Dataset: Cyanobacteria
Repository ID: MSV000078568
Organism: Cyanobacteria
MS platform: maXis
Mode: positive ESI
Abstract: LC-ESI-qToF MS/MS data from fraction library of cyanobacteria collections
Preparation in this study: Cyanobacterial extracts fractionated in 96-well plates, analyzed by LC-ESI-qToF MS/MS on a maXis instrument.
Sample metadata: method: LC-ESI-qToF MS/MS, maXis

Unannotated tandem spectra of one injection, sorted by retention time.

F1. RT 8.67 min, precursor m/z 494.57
494.57|999 288.92|285 226.95|167 112.76|108 235.13|86 379.86|84 381.30|84 362.93|82 446.84|80 242.29|76

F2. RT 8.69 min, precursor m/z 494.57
494.57|999 226.96|105 492.55|100 424.90|94 288.92|88 158.97|73 489.61|69 48.89|67 431.75|67 415.26|63

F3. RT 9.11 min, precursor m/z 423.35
423.34|999 421.23|80 72.05|74 220.95|65 226.95|63 223.12|60 338.14|56 354.27|55 322.84|50 382.32|49

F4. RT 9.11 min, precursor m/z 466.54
466.53|999 466.60|66 330.90|58 374.88|53 393.21|53 432.19|53 353.09|50 303.20|49 466.47|49 466.86|49

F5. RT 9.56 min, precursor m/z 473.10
471.10|999 473.10|535 172.12|370 116.05|272 246.87|101 471.33|99 238.92|89 473.33|87 272.03|80 85.45|76

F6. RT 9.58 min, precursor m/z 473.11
471.10|999 473.10|979 172.12|454 116.05|182 288.03|134 286.04|108 473.25|85 471.47|74 398.27|68 174.11|66

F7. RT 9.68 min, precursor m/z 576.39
576.38|999 573.39|140 226.95|117 574.40|92 482.76|85 573.17|76 573.90|75 509.67|72 574.60|71 442.86|66

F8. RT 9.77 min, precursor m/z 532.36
532.36|999 226.96|147 254.15|104 287.22|104 532.63|90 362.91|81 356.78|79 529.89|73 336.26|72 252.87|66

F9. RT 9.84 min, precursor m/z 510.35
508.58|999 510.34|999 510.56|140 475.79|84 330.26|77 510.60|77 276.16|73 499.40|73 306.89|72 166.09|70

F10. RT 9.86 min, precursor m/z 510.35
508.58|999 510.35|433 374.88|145 510.52|91 421.82|87 507.44|87 210.12|83 133.09|74 254.14|69 442.87|66

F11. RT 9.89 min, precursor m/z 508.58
508.58|999 306.90|168 378.29|99 272.32|91 226.95|87 505.29|81 307.89|79 329.24|79 465.24|79 505.35|79

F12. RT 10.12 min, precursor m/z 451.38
451.37|999 381.30|125 216.92|75 413.26|75 381.84|72 184.90|69 200.20|69 178.98|65 279.81|65 381.27|62

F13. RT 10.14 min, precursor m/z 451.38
451.37|999 381.30|137 451.62|50 226.26|45 135.48|44 182.97|43 317.15|37 375.32|37 449.24|37 159.96|35

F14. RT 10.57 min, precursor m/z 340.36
340.36|999 338.34|161 82.35|97 252.90|96 338.13|74 255.28|58 303.30|58 321.31|58

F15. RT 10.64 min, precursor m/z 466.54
466.53|999 466.61|79 184.89|66 428.15|60 464.29|59 466.31|59 226.96|54 239.27|54 362.92|50

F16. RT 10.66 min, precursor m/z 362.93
158.96|999 226.95|872 360.33|166 363.23|152 360.24|136 208.20|101 361.15|92 249.16|88 363.19|86 295.03|84

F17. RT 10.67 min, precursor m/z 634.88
226.95|999 362.92|560 430.91|424 158.96|297 176.97|91 570.40|89 366.92|86 333.06|84 235.13|80 616.59|73

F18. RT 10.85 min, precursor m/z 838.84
226.95|999 362.93|656 430.91|403 702.86|380 566.89|334 158.96|237 634.88|231 294.95|221 583.28|126 635.89|106

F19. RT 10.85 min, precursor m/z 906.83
226.95|999 158.97|448 770.85|359 566.89|285 634.89|264 702.87|244 430.92|201 494.56|166 431.92|119 447.79|117

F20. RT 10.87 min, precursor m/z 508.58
508.58|999 226.95|149 284.29|121 306.89|104 441.30|101 506.56|89 371.16|78 256.26|76 471.79|74 482.95|73

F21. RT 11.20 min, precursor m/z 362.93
226.95|999 158.96|635 363.24|121 159.97|80 212.38|62 363.19|62 220.88|59 361.19|58 342.32|56 194.00|55

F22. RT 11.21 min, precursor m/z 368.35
368.35|999 326.34|919 282.31|709 308.33|357 283.32|237 309.34|130 327.34|128 284.32|126 253.12|102 184.88|100

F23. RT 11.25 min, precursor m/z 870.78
226.95|999 430.91|347 566.89|193 702.87|147 431.91|124 498.90|98 362.93|87 666.83|87 336.93|85 381.17|85

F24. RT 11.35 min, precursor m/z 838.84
226.95|999 702.86|634 362.93|413 158.97|392 430.91|390 294.93|325 566.89|214 770.85|166 634.88|164 498.90|149

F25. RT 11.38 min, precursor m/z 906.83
226.95|999 770.85|358 362.93|355 430.92|332 498.90|282 702.86|254 566.88|244 634.87|206 838.86|128 242.30|116

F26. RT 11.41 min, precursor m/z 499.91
226.95|999 496.57|342 158.97|269 362.93|207 497.57|135 227.95|102 184.89|76 430.91|69 360.64|65 59.82|63

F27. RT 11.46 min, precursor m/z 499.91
226.95|999 158.96|261 362.93|191 496.57|162 294.94|114 227.95|107 497.58|68 227.16|65 430.90|62 156.99|50

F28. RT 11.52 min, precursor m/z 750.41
709.56|999 711.56|592 712.56|379 227.01|331 710.56|303 748.03|247 747.04|239 431.03|155 635.04|87 615.65|84

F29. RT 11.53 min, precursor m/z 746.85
709.56|999 710.56|362 227.01|265 711.56|172 747.04|162 320.94|137 431.02|137 494.69|137 363.01|120 176.00|116

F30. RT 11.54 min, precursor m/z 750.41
709.56|999 710.57|560 711.56|520 748.03|164 712.56|145 227.01|124 750.68|94 695.52|72 693.53|64 653.48|62

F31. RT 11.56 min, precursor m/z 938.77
226.95|999 634.87|236 770.85|228 362.92|179 566.89|179 833.83|146 256.96|135 430.91|135 592.81|126 301.16|122

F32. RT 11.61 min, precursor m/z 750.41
709.38|999 710.38|541 711.38|503 712.38|193 226.95|48 750.41|38 747.84|28 746.85|27 713.38|27 693.35|25

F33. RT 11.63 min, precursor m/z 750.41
709.38|999 710.39|519 711.38|454 712.38|182 693.35|46 713.39|39 695.35|33 750.41|31 226.95|23 694.35|20

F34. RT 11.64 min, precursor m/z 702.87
430.92|999 226.95|868 158.96|572 498.90|474 362.92|348 345.16|249 566.88|170 265.15|123 401.23|123 431.92|118

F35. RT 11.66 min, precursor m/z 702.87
430.91|999 226.95|781 158.96|387 289.10|277 227.96|250 362.93|240 566.90|211 431.91|186 498.90|181 345.16|178

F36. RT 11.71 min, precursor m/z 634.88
226.95|999 430.91|843 362.93|746 158.96|495 498.90|263 363.94|215 631.45|126 566.89|122 634.52|110 633.15|97

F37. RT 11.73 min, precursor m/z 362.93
226.95|999 158.96|471 235.13|105 363.24|100 127.07|64 67.28|57 360.23|56 227.96|53 160.96|50 243.10|50

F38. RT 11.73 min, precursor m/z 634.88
226.95|999 362.92|731 430.91|560 158.96|537 498.90|248 632.47|103 564.75|102 294.93|92 159.97|91 117.24|85

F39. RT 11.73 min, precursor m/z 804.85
226.95|999 362.92|497 498.89|394 430.91|359 634.87|202 227.95|149 294.94|129 709.40|127 669.02|118 566.88|114

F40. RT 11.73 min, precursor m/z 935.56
226.95|999 634.88|270 362.93|235 566.88|218 935.56|177 504.25|168 503.24|137 388.86|131 702.86|123 430.90|114

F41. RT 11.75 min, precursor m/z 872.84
226.95|999 362.92|395 430.92|264 702.87|255 869.72|196 566.89|167 634.88|161 498.90|154 830.28|154 831.29|130

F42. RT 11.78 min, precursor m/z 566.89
226.95|999 158.96|613 362.93|531 430.91|511 534.34|108 294.94|105 363.93|100 228.95|99 564.63|92 283.32|84

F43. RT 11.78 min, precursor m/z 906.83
226.95|999 362.92|286 634.87|162 498.90|137 702.86|128 770.85|127 430.91|90 158.97|85 566.89|83 520.25|66

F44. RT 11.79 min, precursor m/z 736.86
226.95|999 362.93|346 430.92|255 566.89|183 736.50|183 634.88|130 252.88|105 371.04|105 345.24|95 519.89|95

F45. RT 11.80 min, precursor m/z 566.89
226.95|999 362.93|989 430.91|822 158.96|557 282.32|156 90.98|142 363.93|140 566.62|121 498.90|119 190.91|115

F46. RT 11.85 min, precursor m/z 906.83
226.95|999 362.93|431 566.89|246 634.87|196 702.86|180 770.85|150 430.91|148 903.55|126 158.96|101 294.94|94

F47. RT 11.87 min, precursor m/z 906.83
226.95|999 634.88|484 158.96|290 362.93|281 430.92|228 566.89|228 609.23|216 906.55|191 702.86|182 770.85|175

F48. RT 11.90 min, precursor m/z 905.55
226.95|999 362.92|383 702.86|248 634.88|227 609.24|196 770.86|168 905.55|168 498.90|165 430.91|162 158.96|141

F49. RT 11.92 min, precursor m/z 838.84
226.95|999 430.92|257 566.89|253 362.93|211 498.89|200 702.86|192 634.88|187 158.97|144 294.94|116 838.85|87

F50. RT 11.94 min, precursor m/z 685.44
685.44|999

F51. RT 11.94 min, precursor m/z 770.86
226.95|999 498.90|403 158.97|356 566.89|295 362.92|287 430.91|271 499.90|97 702.85|94 634.87|89 227.97|76

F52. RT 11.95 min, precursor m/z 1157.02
494.56|999 495.57|398 226.95|209 496.57|185 362.92|130 1157.00|125 430.92|78 498.90|75 686.44|75 494.65|68

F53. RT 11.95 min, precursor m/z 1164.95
685.43|999 686.44|637 226.95|362 498.90|154 1164.94|138 362.93|118 508.55|116 430.91|112 1064.26|108 669.52|85

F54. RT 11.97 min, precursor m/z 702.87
226.95|999 430.92|752 158.96|424 362.93|368 566.88|159 498.91|141 294.94|110 551.33|107 431.92|92 495.26|87

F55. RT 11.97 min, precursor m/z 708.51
495.26|999 551.33|537 708.51|483 663.46|480 439.21|326 664.45|189 496.27|179 608.38|154 607.39|144 552.33|110

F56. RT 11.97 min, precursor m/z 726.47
685.44|999 686.44|414 687.44|116 688.44|20 703.44|12

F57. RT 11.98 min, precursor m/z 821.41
685.44|999 686.44|529 226.95|320 430.91|213 687.44|170 158.97|153 362.93|142 157.08|92 686.30|88 156.99|82

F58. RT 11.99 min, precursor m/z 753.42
685.43|999 711.37|676 709.38|578 710.39|539 686.44|480 712.38|337 753.42|130 687.44|118 688.45|80 158.96|67

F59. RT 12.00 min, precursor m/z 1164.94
685.43|999 686.44|474 498.90|234 226.95|202 687.44|131 1164.94|127 362.93|120 158.96|80 496.57|77 703.44|67

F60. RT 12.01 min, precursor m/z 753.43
685.43|999 711.38|743 709.38|563 686.44|441 710.38|383 712.38|336 753.41|177 687.44|158 713.39|94 158.97|88

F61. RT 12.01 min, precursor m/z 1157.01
494.56|999 495.57|575 226.95|284 685.43|229 1157.00|205 430.91|195 498.90|176 496.57|171 362.93|167 686.44|109

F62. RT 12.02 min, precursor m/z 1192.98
685.44|999 686.44|610 226.95|579 430.92|277 1192.96|272 687.44|233 158.96|165 688.45|162 362.92|140 498.90|133

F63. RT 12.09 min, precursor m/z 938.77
226.95|999 362.92|391 227.95|274 430.91|250 634.88|218 566.90|216 277.17|133 498.90|130 838.85|117 397.90|108

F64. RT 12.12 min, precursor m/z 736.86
226.95|999 430.91|521 362.93|256 566.88|149 294.94|146 494.59|112 732.82|110 158.96|108 566.92|98 733.46|98

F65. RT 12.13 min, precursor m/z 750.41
709.38|999 710.38|636 711.38|297 712.38|141 226.95|134 747.85|87 748.85|80 746.84|73 685.44|72 693.34|68

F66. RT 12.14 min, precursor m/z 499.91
226.95|999 362.92|257 158.97|199 496.56|157 430.92|81 227.95|79 363.92|70 496.82|69 244.96|46 252.91|46

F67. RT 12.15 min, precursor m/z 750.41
709.38|999 711.38|628 710.38|422 226.95|283 712.38|273 685.44|119 747.85|108 750.39|93 746.85|92 447.90|69

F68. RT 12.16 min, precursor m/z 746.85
709.38|999 710.38|425 746.85|330 711.38|190 226.95|140 744.82|126 200.95|95 743.83|91 242.92|87 473.92|79

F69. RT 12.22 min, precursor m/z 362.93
226.95|999 158.96|926 90.97|122 91.73|104 363.24|96 90.99|79 226.91|78 361.16|73 294.94|69 360.32|69

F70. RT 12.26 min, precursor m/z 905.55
226.95|999 430.91|303 634.89|246 362.93|244 905.53|207 702.86|124 158.97|110 567.23|100 498.91|91 609.24|86

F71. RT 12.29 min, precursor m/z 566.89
226.95|999 362.92|856 158.96|420 430.91|328 294.94|290 566.63|167 363.93|150 156.98|79 431.92|79 511.58|79

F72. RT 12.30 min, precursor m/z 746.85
709.38|999 710.38|432 746.84|421 226.95|168 746.62|142 200.95|124 711.38|120 694.35|115 430.92|111 566.88|111

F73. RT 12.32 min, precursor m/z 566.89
226.95|999 158.96|859 362.93|854 430.92|351 294.94|240 566.62|120 564.61|111 498.90|102 160.97|98 363.92|96

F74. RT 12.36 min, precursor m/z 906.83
226.95|999 362.92|446 634.87|315 566.89|260 702.86|221 770.85|175 158.96|160 430.91|152 771.88|120 902.80|98

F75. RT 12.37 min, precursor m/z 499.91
226.95|999 362.93|390 158.96|323 496.57|204 227.95|154 497.58|119 294.93|88 498.40|73 320.87|61 498.32|61

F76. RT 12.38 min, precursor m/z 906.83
226.95|999 362.93|348 634.88|339 702.86|273 770.85|228 566.88|201 430.92|190 498.90|186 158.96|144 294.93|81

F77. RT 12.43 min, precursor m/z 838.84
226.95|999 566.89|663 430.91|260 702.87|213 634.88|185 362.93|172 158.96|129 498.90|119 567.88|101 228.96|83

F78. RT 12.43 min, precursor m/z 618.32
333.07|999 577.29|775 521.23|748 315.06|542 317.05|458 335.07|350 615.58|313 578.29|297 523.23|283 616.58|258

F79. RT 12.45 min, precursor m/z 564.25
362.93|999 226.95|809 158.96|638 430.91|588 294.94|392 227.95|158 564.60|127 556.92|122 333.08|112 564.64|110

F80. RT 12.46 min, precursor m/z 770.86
226.95|999 158.96|460 430.92|310 634.87|250 362.92|243 498.90|234 566.88|218 364.93|87 702.85|80 431.92|74

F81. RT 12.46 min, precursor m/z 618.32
333.07|999 521.22|928 577.28|752 615.58|675 579.29|461 523.22|429 335.06|386 315.06|385 616.58|268 334.07|263

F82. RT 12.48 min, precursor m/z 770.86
226.95|999 430.91|380 362.93|377 566.89|351 498.90|349 158.96|309 634.87|229 702.87|190 770.83|115 567.88|95

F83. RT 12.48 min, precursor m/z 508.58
508.58|999 270.31|97 229.27|61 158.96|59 490.53|59 226.94|55 442.30|54 506.54|54 379.92|52 508.75|42

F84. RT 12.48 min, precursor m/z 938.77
226.95|999 566.89|316 430.91|305 362.92|259 634.89|232 702.86|199 158.96|190 227.95|165 432.91|150 498.90|134

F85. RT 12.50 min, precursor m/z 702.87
226.95|999 430.91|779 498.90|307 158.96|261 362.93|257 566.89|212 634.88|202 431.92|129 227.95|119 294.93|69
